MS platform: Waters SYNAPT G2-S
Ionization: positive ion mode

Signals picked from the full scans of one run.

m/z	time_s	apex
385.146	166	2.6e3
186.091	166	2.1e3
118.066	166	1.7e3
190.087	166	1.2e3
333.148	166	6.3e2
277.143	166	5.8e2
250.066	166	5.4e2
176.071	166	4.8e2
346.223	168	6.4e3
501.172	168	6.1e3
285.148	168	3.4e3
174.059	168	2.5e3
120.996	168	1.2e3
169.123	168	1.1e3
173.096	168	1.1e3
331.172	168	1.0e3
207.101	168	9.5e2
369.152	168	6.6e2
667.296	168	6.4e2
194.083	168	5.6e2
263.164	168	4.2e2
311.183	168	3.8e2
107.050	169	3.5e3
159.081	169	2.1e3
287.092	169	1.5e3
147.081	169	1.5e3
303.159	169	9.6e2
233.154	169	7.5e2
153.055	169	5.4e2
194.080	169	5.3e2
363.175	169	3.8e2
170.118	170	7.8e3
409.183	170	2.2e3
285.076	170	2.0e3
189.128	170	1.9e3
119.086	170	1.7e3
210.110	170	1.4e3
239.127	170	8.6e2
309.167	170	6.7e2
644.181	170	4.5e2
307.151	170	3.5e2
261.113	170	3.5e2
457.203	171	2.2e3
371.167	171	2.2e3
237.149	171	1.4e3
255.159	171	1.3e3
177.128	171	6.0e2
145.030	171	3.8e2
268.154	172	2.8e3
250.144	172	2.7e3
463.086	172	1.8e3
371.206	172	1.5e3
151.112	172	1.4e3
290.136	172	1.3e3
175.112	172	1.3e3
191.106	172	1.2e3
193.123	172	1.1e3
287.055	172	1.0e3
295.189	172	1.0e3
413.206	172	9.4e2
433.181	172	6.9e2
236.091	172	6.3e2
265.155	172	5.2e2
341.193	172	4.1e2
275.092	173	6.0e3
491.118	173	5.5e3
331.127	173	4.3e3
149.060	173	4.3e3
235.108	173	3.6e3
134.097	173	2.4e3
267.133	173	1.8e3
121.065	173	1.7e3
315.086	173	1.7e3
365.111	173	1.5e3
249.148	173	1.2e3
192.102	173	1.2e3
179.107	173	8.2e2
395.225	173	7.0e2
451.122	173	6.5e2
223.095	173	6.0e2
257.081	174	1.6e3
214.086	174	1.6e3
149.133	174	9.8e2
321.168	174	6.7e2
525.131	174	5.8e2
319.154	174	3.5e2
427.168	175	8.1e3
195.175	175	7.7e3
213.185	175	7.3e3
389.217	175	4.5e3
107.086	175	4.0e3
387.162	175	3.7e3
235.168	175	2.7e3
135.117	175	2.4e3
447.092	175	2.2e3
442.129	175	1.6e3
109.102	175	1.2e3
487.196	175	9.5e2
443.134	175	9.4e2
185.117	175	9.2e2
